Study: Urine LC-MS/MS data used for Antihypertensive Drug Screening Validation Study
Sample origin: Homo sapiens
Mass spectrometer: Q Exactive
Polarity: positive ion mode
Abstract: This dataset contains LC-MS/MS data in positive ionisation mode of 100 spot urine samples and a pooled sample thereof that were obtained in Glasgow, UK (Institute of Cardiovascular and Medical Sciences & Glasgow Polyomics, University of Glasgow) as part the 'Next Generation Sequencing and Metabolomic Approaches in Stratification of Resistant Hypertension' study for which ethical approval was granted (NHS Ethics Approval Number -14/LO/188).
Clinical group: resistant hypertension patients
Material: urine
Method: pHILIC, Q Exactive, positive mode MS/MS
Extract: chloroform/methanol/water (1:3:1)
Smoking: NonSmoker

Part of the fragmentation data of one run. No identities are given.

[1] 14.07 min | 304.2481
<pre>
    53.0026 = 5
    55.0546 = 12
    67.0544 = 1
    69.0698 = 76
    71.0491 = 1
    83.0858 = 2
    111.1172 = 100
    199.1680 = 12
</pre>

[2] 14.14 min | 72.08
<pre>
    53.7154 = 1
    55.0547 = 30
    56.0497 = 2
    57.0578 = 15
    60.4265 = 1
    72.0810 = 100
</pre>

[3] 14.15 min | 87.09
<pre>
    53.0389 = 10
    58.0655 = 4
    70.0651 = 100
    87.0921 = 14
</pre>

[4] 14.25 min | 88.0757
<pre>
    53.0026 = 1
    53.0389 = 2
    58.0651 = 1
    60.0809 = 3
    70.0650 = 71
    71.0492 = 3
    88.0753 = 100
</pre>

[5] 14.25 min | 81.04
<pre>
    53.9978 = 35
    54.0343 = 100
    66.9420 = 4
</pre>

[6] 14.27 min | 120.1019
<pre>
    53.0026 = 5
    56.0497 = 18
    58.0655 = 23
    59.0493 = 5
    74.0601 = 4
    84.0810 = 59
    102.0909 = 100
    120.1014 = 48
</pre>

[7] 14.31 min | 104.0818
<pre>
    56.9606 = 1
    58.0657 = 21
    60.0558 = 2
    60.0809 = 2
    62.0603 = 97
    69.0449 = 8
    86.0710 = 3
    87.0552 = 26
    104.0822 = 100
</pre>

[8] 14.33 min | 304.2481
<pre>
    53.0025 = 5
    55.0544 = 11
    69.0701 = 69
    71.0492 = 2
    83.0851 = 2
    111.1165 = 100
    164.9201 = 2
    199.1685 = 13
</pre>

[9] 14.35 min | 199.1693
<pre>
    53.0023 = 8
    55.0544 = 16
    56.0498 = 1
    57.0700 = 2
    65.0780 = 1
    69.0701 = 100
    71.0492 = 2
    74.0964 = 2
    83.0851 = 3
    111.1165 = 72
    117.9753 = 1
    158.1550 = 2
</pre>

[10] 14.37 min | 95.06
<pre>
    53.9978 = 100
    54.0343 = 61
    68.0496 = 5
    95.0603 = 38
</pre>

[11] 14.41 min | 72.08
<pre>
    50.5191 = 1
    51.5056 = 1
    51.9542 = 1
    55.0547 = 34
    57.0578 = 17
    60.4377 = 1
    62.8295 = 1
    67.0883 = 1
    68.8988 = 1
    72.0810 = 100
</pre>

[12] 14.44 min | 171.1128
<pre>
    55.0547 = 7
    57.0574 = 10
    72.0445 = 18
    83.0851 = 3
    84.0810 = 7
    89.0707 = 10
    96.0684 = 2
    98.0951 = 2
    108.0805 = 11
    111.0920 = 7
    125.1076 = 100
    171.1133 = 85
</pre>
